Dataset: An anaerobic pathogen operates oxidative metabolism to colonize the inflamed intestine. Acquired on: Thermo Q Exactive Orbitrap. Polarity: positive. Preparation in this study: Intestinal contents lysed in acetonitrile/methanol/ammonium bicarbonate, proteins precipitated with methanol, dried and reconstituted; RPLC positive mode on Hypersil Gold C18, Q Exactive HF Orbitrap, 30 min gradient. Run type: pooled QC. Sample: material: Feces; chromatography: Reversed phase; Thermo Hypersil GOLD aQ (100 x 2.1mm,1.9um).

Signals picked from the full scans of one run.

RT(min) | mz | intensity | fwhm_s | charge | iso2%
12.71 | 230.1751 | 9.4e5 | 6 | - | -
12.71 | 212.1645 | 5.6e5 | 6 | - | -
12.76 | 450.2962 | 7.3e5 | 6 | 1 | -
12.79 | 87.0808 | 5.5e5 | 11 | - | -
12.79 | 514.2835 | 4.3e5 | 8 | - | -
12.81 | 191.1278 | 5.7e5 | 14 | 1 | -
12.84 | 106.0862 | 6.2e5 | 15 | 1 | -
12.84 | 109.1011 | 3.9e5 | 6 | - | -
12.84 | 414.1939 | 3.2e5 | 9 | - | -
12.86 | 344.2792 | 1.6e6 | 9 | - | -
12.89 | 630.2974 | 6.5e5 | 6 | 1 | -
12.91 | 486.3212 | 5.9e5 | 9 | 1 | -
12.94 | 517.3307 | 8.1e5 | 5 | 1 | 18
12.94 | 482.2932 | 3.9e5 | 5 | - | -
12.96 | 216.1958 | 1.7e6 | 6 | - | -
12.96 | 229.1434 | 4.3e5 | 6 | - | -
12.99 | 959.5203 | 1.0e6 | 4 | 1 | -
13.01 | 546.3092 | 1.7e6 | 4 | 1 | -
13.01 | 563.3358 | 1.6e6 | 4 | 1 | -
13.04 | 90.5262 | 6.7e5 | 121 | - | -
13.06 | 514.2833 | 1.7e6 | 6 | 1 | 7
13.06 | 536.2648 | 9.2e5 | 7 | - | -
13.06 | 452.3116 | 7.9e5 | 6 | 1 | -
13.06 | 301.0705 | 5.1e5 | 4 | - | -
13.06 | 367.2089 | 4.6e5 | 4 | - | -
13.06 | 345.2269 | 4.3e5 | 4 | - | -
13.09 | 494.2568 | 8.5e5 | 4 | - | -
13.09 | 74.0964 | 6.8e5 | 33 | - | -
13.09 | 106.0862 | 5.2e5 | 21 | - | -
13.09 | 193.1587 | 4.3e5 | 12 | - | -
13.11 | 407.2791 | 5.2e5 | 6 | - | -
13.11 | 389.2683 | 3.7e5 | 7 | - | -
13.14 | 118.0861 | 2.5e6 | 44 | - | -
13.16 | 464.2828 | 1.8e6 | 6 | 1 | -
13.16 | 500.3039 | 1.3e6 | 6 | - | -
13.16 | 482.2934 | 1.2e6 | 6 | - | -
13.16 | 510.3270 | 4.8e5 | 19 | 1 | -
13.18 | 521.3474 | 5.7e5 | 6 | - | -
13.18 | 543.3292 | 4.9e5 | 8 | - | -
13.18 | 503.3364 | 3.2e5 | 9 | 1 | -
